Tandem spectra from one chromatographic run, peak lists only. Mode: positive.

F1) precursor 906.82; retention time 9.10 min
47.74 | 6; 54.56 | 6; 85.39 | 6; 144.01 | 9; 150.09 | 6; 158.97 | 29; 170.16 | 8; 182.84 | 7; 226.95 | 100; 227.01 | 8; 227.95 | 6; 247.19 | 6; 270.01 | 6; 294.94 | 25; 333.00 | 6; 352.88 | 7; 362.93 | 38; 378.92 | 7; 430.91 | 26; 435.88 | 7; 459.28 | 12; 498.90 | 10; 499.91 | 7; 558.75 | 6; 800.75 | 8; 830.83 | 8; 837.54 | 7; 838.81 | 7

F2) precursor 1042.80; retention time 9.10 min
158.96 | 9; 166.14 | 10; 194.64 | 11; 216.92 | 9; 220.04 | 8; 226.95 | 100; 227.96 | 10; 228.96 | 10; 235.14 | 9; 294.95 | 9; 315.90 | 9; 319.15 | 9; 359.52 | 11; 362.92 | 41; 377.27 | 9; 383.21 | 9; 423.98 | 11; 430.92 | 32; 430.98 | 13; 491.42 | 9; 498.89 | 30; 499.91 | 10; 500.93 | 9; 520.78 | 10; 566.89 | 16; 566.93 | 10; 685.44 | 17; 857.77 | 9

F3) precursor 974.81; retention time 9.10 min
82.66 | 6; 112.66 | 6; 115.15 | 6; 122.09 | 7; 158.97 | 22; 173.01 | 8; 225.82 | 6; 226.95 | 100; 226.99 | 7; 227.96 | 7; 228.96 | 6; 262.77 | 6; 294.94 | 19; 329.25 | 7; 362.93 | 17; 362.98 | 8; 387.28 | 7; 397.26 | 6; 430.91 | 44; 430.99 | 6; 431.91 | 9; 487.66 | 7; 498.90 | 17; 566.89 | 7; 664.69 | 6; 707.84 | 6; 770.86 | 8; 839.75 | 7

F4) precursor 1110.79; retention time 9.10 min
47.36 | 14; 54.71 | 17; 111.57 | 14; 122.45 | 18; 141.00 | 14; 145.30 | 15; 152.43 | 17; 158.96 | 20; 160.96 | 16; 181.99 | 15; 226.95 | 100; 295.93 | 14; 362.92 | 83; 430.91 | 52; 435.91 | 14; 461.25 | 19; 498.90 | 27; 566.89 | 37; 599.46 | 15; 628.91 | 15; 634.88 | 20; 660.76 | 15; 674.81 | 17; 688.75 | 14; 706.85 | 13; 721.64 | 17; 769.85 | 14; 932.72 | 16

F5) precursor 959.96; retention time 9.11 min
46.70 | 44; 122.91 | 51; 129.99 | 39; 158.96 | 40; 158.99 | 55; 162.94 | 37; 226.95 | 100; 227.11 | 44; 270.97 | 38; 275.12 | 38; 277.17 | 48; 283.11 | 45; 283.26 | 40; 284.17 | 41; 295.13 | 37; 295.79 | 37; 336.98 | 39; 362.91 | 37; 434.88 | 42; 473.40 | 38; 524.82 | 39; 549.19 | 37; 601.24 | 58; 652.85 | 41; 688.23 | 51; 702.87 | 44; 836.75 | 42; 926.53 | 47

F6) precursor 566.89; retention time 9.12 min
68.08 | 11; 75.97 | 12; 90.98 | 24; 120.06 | 11; 127.56 | 9; 132.74 | 13; 133.32 | 10; 137.84 | 12; 149.20 | 9; 152.92 | 9; 158.97 | 100; 159.97 | 10; 200.78 | 10; 212.70 | 8; 226.95 | 73; 227.95 | 20; 248.94 | 14; 256.99 | 9; 293.01 | 10; 294.94 | 13; 298.34 | 9; 298.93 | 9; 315.05 | 10; 362.93 | 9; 452.84 | 9; 534.25 | 12; 542.99 | 10; 563.36 | 10

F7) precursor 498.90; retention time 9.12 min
47.57 | 12; 72.40 | 9; 92.72 | 12; 103.33 | 8; 103.99 | 11; 139.07 | 14; 144.93 | 10; 147.49 | 13; 148.35 | 13; 158.96 | 100; 159.97 | 9; 162.94 | 28; 164.95 | 9; 178.92 | 8; 184.89 | 11; 221.18 | 14; 226.83 | 9; 226.95 | 47; 227.94 | 11; 228.96 | 10; 230.92 | 9; 230.93 | 16; 255.12 | 13; 298.94 | 11; 345.85 | 8; 385.16 | 11; 457.34 | 8; 497.34 | 8

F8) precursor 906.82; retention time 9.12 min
49.91 | 8; 57.31 | 7; 61.13 | 7; 109.02 | 7; 112.39 | 6; 127.67 | 8; 158.96 | 40; 163.12 | 7; 199.48 | 7; 226.95 | 100; 293.14 | 9; 294.93 | 12; 294.95 | 8; 309.20 | 7; 329.25 | 9; 362.93 | 35; 363.93 | 7; 406.90 | 7; 430.92 | 38; 433.17 | 7; 465.21 | 10; 498.90 | 19; 566.85 | 7; 566.90 | 7; 566.94 | 6; 636.79 | 7; 652.78 | 7; 684.79 | 7

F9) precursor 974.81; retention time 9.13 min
53.08 | 8; 111.01 | 10; 158.97 | 28; 169.62 | 8; 173.02 | 12; 226.95 | 100; 227.95 | 13; 268.84 | 9; 270.97 | 8; 294.95 | 14; 302.65 | 8; 305.19 | 9; 322.13 | 8; 329.25 | 12; 362.93 | 49; 368.62 | 8; 387.03 | 9; 392.01 | 11; 430.91 | 46; 431.93 | 12; 498.89 | 36; 499.93 | 8; 524.84 | 8; 737.16 | 8; 757.21 | 8; 770.83 | 9; 920.69 | 8; 946.77 | 13

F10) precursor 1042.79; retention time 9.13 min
52.74 | 14; 90.98 | 13; 99.96 | 11; 155.13 | 12; 158.96 | 23; 198.11 | 11; 226.87 | 11; 226.95 | 100; 294.94 | 18; 329.24 | 12; 362.93 | 80; 376.26 | 13; 430.91 | 79; 431.90 | 12; 440.16 | 13; 497.94 | 12; 498.91 | 22; 498.95 | 19; 566.87 | 20; 596.81 | 14; 685.46 | 14; 686.46 | 14; 813.67 | 12; 814.59 | 17; 840.83 | 12; 875.76 | 13; 896.20 | 12; 978.78 | 12

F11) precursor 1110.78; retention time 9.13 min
135.01 | 14; 158.97 | 23; 215.08 | 9; 226.95 | 100; 230.92 | 8; 251.95 | 11; 344.76 | 8; 362.93 | 34; 363.81 | 9; 363.93 | 9; 386.28 | 10; 429.03 | 12; 430.92 | 21; 431.91 | 12; 445.35 | 9; 451.30 | 10; 465.23 | 9; 466.23 | 9; 498.90 | 14; 499.90 | 9; 566.89 | 20; 567.02 | 9; 634.88 | 13; 639.89 | 9; 673.29 | 11; 714.99 | 9; 791.71 | 9; 895.72 | 8

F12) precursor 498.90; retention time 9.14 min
72.83 | 16; 82.15 | 18; 90.98 | 18; 91.50 | 13; 100.61 | 15; 106.32 | 12; 125.10 | 11; 149.81 | 12; 155.04 | 17; 158.96 | 100; 158.99 | 16; 162.94 | 18; 163.95 | 15; 183.08 | 13; 183.61 | 14; 184.89 | 15; 184.93 | 13; 206.20 | 13; 226.96 | 44; 228.96 | 12; 229.05 | 15; 230.93 | 22; 232.57 | 12; 252.91 | 13; 300.92 | 12; 309.23 | 11; 343.15 | 11; 496.35 | 14

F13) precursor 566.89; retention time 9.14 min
56.59 | 7; 80.21 | 7; 81.63 | 8; 90.98 | 8; 92.49 | 6; 98.30 | 7; 100.30 | 8; 101.31 | 9; 107.88 | 6; 158.96 | 49; 159.96 | 6; 159.97 | 7; 183.86 | 6; 197.40 | 5; 213.07 | 6; 220.75 | 7; 225.09 | 6; 226.95 | 100; 227.95 | 10; 228.94 | 6; 230.93 | 6; 232.93 | 6; 242.93 | 8; 362.88 | 7; 415.24 | 7; 541.63 | 8; 565.34 | 6; 567.26 | 6

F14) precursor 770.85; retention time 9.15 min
66.09 | 7; 94.18 | 7; 97.56 | 7; 138.61 | 6; 158.97 | 54; 199.59 | 6; 226.74 | 6; 226.95 | 100; 227.00 | 6; 239.11 | 6; 268.09 | 6; 279.12 | 7; 294.94 | 9; 329.24 | 8; 330.24 | 7; 348.27 | 7; 362.92 | 23; 366.93 | 9; 430.91 | 7; 447.98 | 6; 457.43 | 6; 466.23 | 8; 478.82 | 7; 654.51 | 8; 669.68 | 6; 740.98 | 9; 770.45 | 6; 770.69 | 9

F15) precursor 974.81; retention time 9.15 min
49.90 | 15; 69.59 | 13; 87.48 | 12; 90.98 | 12; 91.65 | 15; 91.91 | 16; 149.72 | 12; 158.97 | 75; 191.92 | 14; 226.95 | 100; 227.95 | 30; 246.90 | 12; 256.49 | 15; 286.96 | 14; 294.95 | 13; 298.93 | 12; 329.25 | 20; 362.93 | 86; 380.84 | 13; 430.91 | 49; 432.99 | 15; 465.22 | 15; 498.89 | 22; 566.90 | 12; 635.46 | 12; 700.06 | 12; 878.80 | 14; 974.68 | 12

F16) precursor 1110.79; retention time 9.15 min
90.97 | 13; 93.17 | 13; 158.96 | 13; 215.99 | 13; 226.95 | 100; 294.94 | 15; 299.30 | 15; 329.24 | 19; 362.93 | 30; 397.23 | 24; 430.91 | 58; 430.99 | 13; 450.25 | 13; 465.23 | 34; 498.61 | 15; 502.86 | 13; 521.80 | 20; 566.88 | 24; 618.17 | 16; 638.81 | 13; 702.86 | 22; 702.89 | 15; 736.98 | 15; 791.05 | 13; 818.48 | 13; 906.82 | 13; 909.04 | 16; 941.15 | 14

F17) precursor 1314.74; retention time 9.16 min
90.97 | 15; 119.96 | 19; 138.92 | 17; 159.00 | 22; 203.05 | 23; 226.95 | 100; 257.08 | 15; 275.45 | 21; 352.90 | 16; 362.93 | 40; 363.92 | 16; 378.91 | 20; 430.91 | 56; 430.99 | 17; 465.21 | 20; 466.23 | 16; 610.65 | 21; 634.88 | 35; 662.81 | 17; 663.33 | 17; 670.21 | 17; 703.40 | 16; 763.10 | 16; 767.09 | 21; 770.84 | 29; 918.78 | 17; 990.88 | 18; 1034.22 | 20

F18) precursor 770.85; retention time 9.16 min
90.97 | 3; 103.80 | 3; 124.28 | 3; 158.32 | 3; 158.96 | 27; 159.97 | 5; 162.94 | 5; 163.00 | 4; 164.30 | 3; 178.92 | 3; 226.95 | 100; 227.98 | 3; 228.96 | 3; 230.93 | 4; 242.93 | 3; 294.94 | 7; 304.13 | 3; 329.24 | 17; 329.29 | 3; 330.25 | 3; 362.93 | 9; 363.93 | 4; 397.21 | 3; 406.92 | 4; 446.28 | 3; 583.52 | 3; 745.17 | 3; 746.18 | 3

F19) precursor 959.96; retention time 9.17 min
75.12 | 34; 122.93 | 35; 154.62 | 36; 158.96 | 53; 182.35 | 35; 226.95 | 96; 294.94 | 35; 298.91 | 30; 302.22 | 31; 315.20 | 35; 320.94 | 37; 329.24 | 100; 362.93 | 87; 388.91 | 33; 398.24 | 30; 426.07 | 38; 430.90 | 80; 465.22 | 45; 465.24 | 37; 546.96 | 37; 552.18 | 32; 592.84 | 30; 601.20 | 34; 635.52 | 38; 686.43 | 30; 793.97 | 31; 796.85 | 33; 952.73 | 36

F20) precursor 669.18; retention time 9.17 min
59.43 | 23; 71.08 | 20; 90.98 | 22; 109.10 | 21; 115.10 | 19; 123.03 | 23; 158.96 | 70; 164.94 | 20; 179.77 | 18; 200.10 | 20; 223.13 | 21; 226.95 | 58; 286.96 | 19; 298.91 | 19; 301.22 | 23; 311.29 | 31; 329.24 | 100; 331.25 | 29; 343.94 | 19; 362.94 | 28; 371.89 | 19; 397.23 | 32; 397.28 | 21; 401.30 | 21; 465.24 | 33; 648.12 | 27; 648.45 | 19; 667.13 | 29

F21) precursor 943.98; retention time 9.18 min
88.55 | 26; 108.60 | 23; 157.17 | 22; 158.96 | 65; 159.67 | 24; 174.94 | 22; 221.50 | 23; 226.95 | 100; 227.95 | 24; 237.12 | 27; 329.23 | 59; 329.26 | 45; 330.25 | 22; 345.32 | 22; 395.15 | 24; 398.23 | 22; 430.91 | 23; 440.15 | 24; 466.21 | 27; 510.18 | 22; 533.11 | 22; 567.91 | 26; 580.82 | 22; 599.18 | 22; 605.17 | 22; 692.79 | 24; 719.83 | 22; 944.09 | 27

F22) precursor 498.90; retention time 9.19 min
46.71 | 19; 90.98 | 23; 131.96 | 21; 145.93 | 24; 158.73 | 25; 158.86 | 23; 158.97 | 100; 159.97 | 50; 160.97 | 34; 162.94 | 63; 178.91 | 19; 184.89 | 42; 185.12 | 24; 185.47 | 18; 199.76 | 19; 226.95 | 58; 230.93 | 54; 252.87 | 30; 261.14 | 18; 275.11 | 18; 282.91 | 20; 300.88 | 21; 302.84 | 19; 335.86 | 36; 367.91 | 18; 444.26 | 22; 495.59 | 24; 498.82 | 22

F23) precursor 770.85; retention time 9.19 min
49.75 | 9; 51.37 | 7; 90.98 | 8; 111.13 | 7; 157.67 | 9; 158.96 | 30; 164.95 | 8; 219.61 | 7; 226.95 | 100; 227.96 | 8; 230.93 | 7; 236.13 | 7; 239.05 | 7; 239.12 | 8; 298.92 | 7; 329.30 | 7; 362.92 | 33; 405.36 | 8; 430.93 | 7; 465.20 | 7; 541.84 | 7; 594.84 | 9; 620.78 | 7; 656.61 | 7; 737.58 | 7; 752.10 | 8; 767.74 | 7; 768.92 | 7

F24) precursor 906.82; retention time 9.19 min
79.77 | 6; 124.72 | 6; 158.97 | 7; 160.84 | 8; 177.27 | 6; 186.37 | 6; 197.11 | 6; 221.83 | 6; 226.95 | 100; 244.00 | 7; 268.95 | 6; 294.94 | 7; 305.11 | 7; 305.17 | 6; 317.21 | 6; 331.05 | 6; 362.93 | 36; 363.92 | 6; 430.92 | 27; 456.86 | 8; 499.00 | 7; 566.88 | 8; 623.76 | 7; 659.13 | 6; 667.86 | 7; 716.62 | 6; 880.36 | 6; 899.08 | 6

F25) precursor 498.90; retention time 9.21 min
57.48 | 23; 71.52 | 19; 75.72 | 19; 79.37 | 21; 86.34 | 22; 88.09 | 24; 90.98 | 29; 103.36 | 22; 105.57 | 20; 107.08 | 21; 113.03 | 22; 144.92 | 28; 145.94 | 19; 158.52 | 17; 158.96 | 100; 159.96 | 18; 160.97 | 18; 162.94 | 58; 167.62 | 18; 175.07 | 18; 226.95 | 38; 246.11 | 21; 247.92 | 18; 288.14 | 22; 299.91 | 19; 334.11 | 20; 360.86 | 20; 384.85 | 18

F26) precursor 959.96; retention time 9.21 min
104.28 | 42; 158.96 | 54; 174.94 | 46; 226.95 | 100; 242.93 | 36; 277.19 | 42; 284.90 | 36; 331.13 | 43; 337.11 | 45; 357.15 | 35; 362.92 | 36; 363.14 | 41; 380.89 | 52; 397.23 | 35; 423.76 | 39; 434.95 | 40; 459.01 | 36; 494.29 | 35; 498.89 | 35; 635.52 | 43; 701.01 | 41; 715.48 | 43; 805.83 | 42; 825.93 | 40; 841.22 | 39; 860.62 | 35; 867.31 | 42; 941.64 | 43

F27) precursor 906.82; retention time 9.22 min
86.72 | 17; 90.98 | 17; 106.95 | 22; 139.64 | 14; 158.97 | 29; 162.94 | 13; 195.20 | 20; 226.95 | 100; 227.01 | 12; 227.95 | 27; 242.94 | 12; 254.98 | 14; 269.27 | 13; 329.23 | 23; 345.27 | 13; 359.24 | 17; 362.92 | 72; 379.91 | 13; 430.91 | 33; 431.92 | 13; 474.41 | 18; 566.90 | 22; 592.84 | 14; 693.50 | 14; 693.78 | 15; 702.90 | 13; 790.02 | 17; 803.42 | 15

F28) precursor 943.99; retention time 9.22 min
97.52 | 29; 146.98 | 28; 153.52 | 28; 158.96 | 100; 184.08 | 27; 226.94 | 79; 240.90 | 29; 242.93 | 31; 283.09 | 27; 291.15 | 32; 293.08 | 29; 329.24 | 53; 330.23 | 28; 349.19 | 26; 350.92 | 25; 352.83 | 29; 362.93 | 51; 430.96 | 32; 433.90 | 33; 465.24 | 40; 474.93 | 24; 498.91 | 24; 541.34 | 29; 543.30 | 25; 634.87 | 25; 700.61 | 26; 704.50 | 33; 943.66 | 29

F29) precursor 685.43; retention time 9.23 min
84.87 | 20; 110.35 | 23; 114.27 | 31; 132.91 | 26; 158.97 | 22; 163.07 | 28; 181.05 | 27; 217.08 | 29; 226.95 | 21; 244.96 | 26; 278.13 | 21; 290.87 | 18; 298.91 | 21; 329.24 | 34; 334.85 | 19; 362.93 | 24; 366.90 | 18; 378.94 | 21; 420.86 | 23; 495.13 | 22; 542.80 | 26; 571.48 | 22; 601.19 | 23; 616.42 | 19; 667.46 | 18; 682.39 | 19; 683.10 | 22; 685.43 | 100

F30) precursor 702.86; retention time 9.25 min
122.16 | 13; 139.07 | 13; 151.10 | 16; 158.97 | 53; 169.47 | 21; 226.95 | 100; 226.98 | 16; 227.01 | 22; 227.95 | 13; 228.95 | 15; 274.85 | 15; 294.94 | 13; 305.21 | 19; 307.18 | 16; 351.33 | 17; 382.87 | 15; 383.85 | 17; 419.17 | 14; 434.80 | 16; 444.85 | 14; 452.78 | 18; 587.43 | 16; 606.35 | 19; 613.57 | 13; 645.55 | 16; 682.48 | 15; 689.19 | 20; 701.11 | 27

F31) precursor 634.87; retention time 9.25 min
90.98 | 24; 101.08 | 13; 109.73 | 21; 123.07 | 22; 125.71 | 20; 132.99 | 17; 140.07 | 14; 158.96 | 88; 221.15 | 14; 226.95 | 100; 227.97 | 19; 228.96 | 18; 239.09 | 13; 277.15 | 19; 298.91 | 16; 317.00 | 28; 319.28 | 13; 354.84 | 22; 434.86 | 28; 503.17 | 21; 515.49 | 15; 559.42 | 24; 567.35 | 24; 591.48 | 15; 592.82 | 18; 605.40 | 30; 626.79 | 13; 634.74 | 20

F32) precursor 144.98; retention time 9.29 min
53.79 | 27; 89.11 | 31; 103.95 | 44; 105.70 | 27; 105.95 | 35; 121.97 | 100; 123.96 | 51; 131.87 | 24; 131.96 | 53; 132.14 | 24; 133.82 | 29; 133.96 | 44

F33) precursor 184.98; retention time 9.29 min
62.28 | 24; 66.63 | 24; 98.96 | 100; 98.99 | 31; 100.02 | 14; 100.95 | 76; 101.95 | 50; 101.96 | 39; 102.93 | 34; 114.96 | 41; 115.96 | 25; 115.98 | 30; 116.97 | 97; 117.96 | 28; 118.97 | 42; 126.97 | 73; 127.96 | 28; 132.95 | 26; 134.93 | 38; 150.96 | 37; 160.97 | 36; 164.95 | 31

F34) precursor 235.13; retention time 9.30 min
76.92 | 30; 115.98 | 17; 124.81 | 38; 126.96 | 22; 127.91 | 30; 130.96 | 39; 134.93 | 22; 140.92 | 100; 156.89 | 30; 158.92 | 50; 176.94 | 34; 178.70 | 17; 180.93 | 39; 187.89 | 21; 194.02 | 11; 218.29 | 13; 218.89 | 38; 223.13 | 15

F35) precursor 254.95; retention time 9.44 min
82.58 | 47; 82.79 | 39; 94.17 | 42; 150.92 | 43; 158.43 | 42; 158.93 | 44; 165.90 | 78; 167.91 | 44; 168.92 | 38; 170.92 | 44; 172.40 | 44; 172.80 | 45; 176.94 | 41; 182.41 | 49; 183.91 | 43; 185.93 | 100; 186.94 | 39; 187.94 | 48; 191.90 | 44; 192.42 | 44; 194.94 | 41; 197.38 | 47; 199.43 | 40; 204.92 | 60; 213.93 | 52; 216.94 | 80; 228.89 | 40; 234.95 | 68

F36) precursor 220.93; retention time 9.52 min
51.06 | 62; 116.93 | 64; 120.96 | 58; 131.02 | 75; 132.90 | 62; 134.95 | 84; 136.93 | 23; 140.96 | 43; 140.98 | 62; 143.95 | 90; 152.96 | 45; 156.97 | 48; 158.91 | 61; 158.97 | 52; 163.94 | 68; 167.91 | 57; 169.56 | 61; 170.96 | 100; 190.42 | 64; 193.47 | 74; 201.93 | 71; 219.08 | 41

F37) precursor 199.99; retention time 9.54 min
50.39 | 46; 63.95 | 46; 81.48 | 51; 89.95 | 46; 96.93 | 37; 106.99 | 67; 108.38 | 38; 115.80 | 38; 116.53 | 42; 120.95 | 50; 122.95 | 67; 123.97 | 39; 132.90 | 41; 138.95 | 39; 139.96 | 44; 140.96 | 46; 147.04 | 43; 153.96 | 42; 156.97 | 60; 158.97 | 68; 161.44 | 43; 166.87 | 37; 174.99 | 100; 176.98 | 94; 178.92 | 38; 188.86 | 65; 188.97 | 42; 189.94 | 41

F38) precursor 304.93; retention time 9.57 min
115.08 | 27; 158.07 | 36; 159.86 | 28; 180.90 | 33; 191.86 | 31; 194.93 | 30; 200.23 | 29; 201.87 | 31; 204.95 | 34; 206.89 | 27; 207.92 | 38; 227.88 | 34; 228.90 | 32; 232.44 | 28; 236.96 | 28; 237.11 | 35; 243.90 | 31; 244.46 | 28; 245.89 | 58; 246.90 | 39; 263.91 | 100; 264.94 | 30; 265.90 | 35; 266.90 | 32; 269.92 | 35; 274.91 | 30; 276.95 | 31; 293.92 | 32

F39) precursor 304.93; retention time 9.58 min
46.82 | 22; 98.44 | 25; 128.87 | 20; 133.98 | 26; 168.90 | 23; 179.88 | 26; 188.92 | 21; 191.91 | 18; 197.89 | 26; 198.97 | 27; 201.67 | 21; 203.95 | 24; 212.87 | 21; 213.02 | 19; 215.03 | 24; 226.92 | 22; 228.89 | 24; 245.90 | 26; 246.90 | 25; 252.95 | 23; 259.40 | 21; 263.90 | 100; 264.91 | 43; 265.91 | 21; 271.88 | 22; 279.94 | 23; 281.92 | 20; 293.41 | 29

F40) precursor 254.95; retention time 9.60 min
55.63 | 40; 70.35 | 42; 106.01 | 43; 125.14 | 45; 126.71 | 38; 138.70 | 35; 155.16 | 38; 160.90 | 43; 163.92 | 43; 166.97 | 55; 167.92 | 77; 176.90 | 39; 176.93 | 36; 180.92 | 38; 183.02 | 38; 183.91 | 70; 191.95 | 37; 195.91 | 44; 198.93 | 100; 203.95 | 36; 208.93 | 41; 209.43 | 36; 213.93 | 48; 216.94 | 86; 234.95 | 37; 234.98 | 37; 241.44 | 50; 252.97 | 39

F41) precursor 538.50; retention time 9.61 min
49.39 | 45; 152.93 | 48; 165.94 | 51; 173.20 | 41; 185.94 | 44; 247.92 | 45; 259.91 | 47; 292.97 | 48; 312.46 | 41; 330.49 | 51; 332.80 | 46; 339.48 | 100; 347.03 | 52; 347.19 | 40; 356.91 | 46; 368.47 | 40; 386.47 | 52; 386.98 | 82; 394.83 | 51; 395.48 | 44; 404.47 | 48; 424.46 | 40; 432.46 | 60; 433.99 | 44; 441.18 | 44; 441.98 | 42; 442.49 | 48; 451.49 | 85

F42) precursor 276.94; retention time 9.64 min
88.95 | 21; 104.86 | 25; 116.93 | 20; 117.93 | 22; 150.92 | 25; 163.92 | 21; 165.90 | 35; 167.91 | 31; 168.92 | 44; 169.92 | 24; 170.92 | 22; 177.91 | 38; 178.92 | 22; 183.91 | 33; 185.93 | 20; 195.92 | 29; 198.93 | 60; 208.41 | 22; 209.42 | 22; 213.92 | 38; 216.94 | 55; 228.92 | 23; 230.93 | 21; 234.95 | 100; 235.95 | 21; 236.96 | 23; 237.94 | 28; 251.90 | 23

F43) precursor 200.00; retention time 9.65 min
86.02 | 31; 102.41 | 25; 108.01 | 26; 116.93 | 54; 118.42 | 28; 122.95 | 57; 123.96 | 27; 124.95 | 30; 130.68 | 28; 135.64 | 26; 138.96 | 61; 139.77 | 28; 140.96 | 27; 141.18 | 30; 141.96 | 26; 146.96 | 46; 147.96 | 28; 150.96 | 27; 152.96 | 26; 153.60 | 31; 156.96 | 100; 158.97 | 70; 166.97 | 32; 174.97 | 32; 175.97 | 50; 176.98 | 57; 186.41 | 32; 191.94 | 38

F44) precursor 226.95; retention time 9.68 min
58.74 | 40; 65.13 | 43; 97.97 | 35; 98.00 | 31; 100.93 | 31; 109.03 | 29; 116.95 | 56; 117.93 | 35; 120.95 | 35; 128.91 | 27; 128.94 | 36; 132.90 | 51; 133.42 | 34; 138.97 | 69; 138.99 | 37; 157.27 | 43; 157.97 | 34; 158.97 | 46; 158.99 | 36; 161.65 | 42; 166.96 | 89; 167.92 | 39; 174.98 | 100; 182.89 | 48; 184.97 | 28; 194.91 | 34; 202.97 | 28; 203.99 | 36

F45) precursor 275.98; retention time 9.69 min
53.70 | 25; 82.29 | 22; 132.89 | 21; 145.93 | 29; 150.92 | 20; 165.91 | 40; 167.92 | 39; 168.92 | 36; 177.91 | 23; 178.92 | 25; 180.94 | 28; 183.91 | 62; 185.60 | 21; 190.88 | 28; 195.63 | 20; 195.92 | 46; 198.93 | 51; 199.94 | 22; 213.93 | 27; 214.91 | 26; 216.94 | 31; 218.93 | 31; 234.64 | 20; 234.95 | 100; 235.96 | 23; 236.95 | 41; 254.42 | 22; 254.95 | 24

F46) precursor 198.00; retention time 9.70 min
47.57 | 20; 57.00 | 20; 71.02 | 23; 74.54 | 27; 106.99 | 25; 109.63 | 20; 113.34 | 23; 116.92 | 21; 120.95 | 21; 122.95 | 48; 125.94 | 25; 128.95 | 20; 130.97 | 22; 133.49 | 23; 134.49 | 25; 138.96 | 100; 139.94 | 24; 139.97 | 21; 140.96 | 22; 151.57 | 23; 151.69 | 24; 156.96 | 39; 158.97 | 32; 160.99 | 23; 162.94 | 21; 174.98 | 90; 176.97 | 26; 177.00 | 23

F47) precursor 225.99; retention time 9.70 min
55.91 | 44; 62.81 | 32; 92.34 | 36; 104.96 | 41; 112.96 | 33; 120.95 | 64; 122.97 | 34; 124.90 | 42; 135.95 | 41; 137.97 | 49; 138.97 | 37; 140.97 | 46; 142.03 | 38; 149.93 | 46; 151.43 | 42; 160.09 | 30; 163.94 | 38; 166.95 | 100; 167.92 | 44; 168.46 | 52; 174.98 | 40; 177.91 | 41; 178.92 | 31; 183.10 | 34; 184.97 | 34; 186.04 | 41; 193.95 | 49; 202.94 | 53

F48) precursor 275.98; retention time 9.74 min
65.92 | 13; 69.08 | 13; 90.20 | 14; 112.93 | 13; 134.94 | 15; 149.91 | 19; 150.92 | 27; 164.90 | 14; 165.91 | 13; 168.92 | 25; 178.34 | 16; 180.95 | 18; 183.91 | 33; 185.93 | 20; 195.91 | 24; 198.93 | 68; 199.93 | 14; 202.90 | 15; 203.63 | 14; 203.93 | 14; 208.92 | 13; 211.93 | 15; 216.89 | 14; 216.94 | 80; 221.94 | 18; 234.95 | 100; 239.93 | 14; 252.96 | 19

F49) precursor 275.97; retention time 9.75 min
82.53 | 23; 90.62 | 26; 106.90 | 23; 127.16 | 23; 130.52 | 26; 134.94 | 25; 157.98 | 31; 165.93 | 27; 168.92 | 60; 180.96 | 26; 183.91 | 38; 185.93 | 31; 194.91 | 23; 198.93 | 45; 199.22 | 32; 201.93 | 24; 203.94 | 40; 212.92 | 27; 213.92 | 29; 216.89 | 23; 216.94 | 100; 217.94 | 24; 230.02 | 32; 230.91 | 35; 234.95 | 87; 236.95 | 28; 252.96 | 36; 257.98 | 25

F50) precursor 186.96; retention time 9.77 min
49.99 | 36; 59.88 | 55; 95.35 | 42; 95.94 | 56; 97.96 | 40; 100.94 | 46; 116.98 | 51; 120.95 | 36; 124.98 | 38; 129.48 | 53; 133.98 | 53; 134.95 | 82; 136.97 | 39; 138.97 | 42; 141.94 | 58; 142.99 | 100; 144.98 | 50; 148.98 | 48; 162.93 | 35; 169.95 | 63; 170.96 | 41; 171.05 | 41; 173.11 | 59; 174.97 | 59; 175.99 | 42; 179.97 | 47; 184.94 | 43; 186.94 | 59

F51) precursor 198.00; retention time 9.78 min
59.60 | 30; 110.47 | 31; 116.97 | 42; 117.93 | 32; 120.93 | 29; 120.95 | 56; 120.97 | 33; 122.95 | 53; 124.50 | 31; 128.95 | 48; 131.97 | 28; 135.20 | 32; 138.95 | 68; 138.96 | 57; 139.97 | 41; 140.96 | 45; 155.92 | 27; 156.85 | 34; 156.97 | 100; 157.96 | 28; 168.94 | 30; 175.97 | 48; 176.98 | 28; 184.09 | 26; 186.09 | 29; 193.46 | 41; 193.98 | 31; 194.98 | 30

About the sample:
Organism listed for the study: Actinomyces
Acquired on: maXis
Study: ICBG Stuffs Upload
Accession: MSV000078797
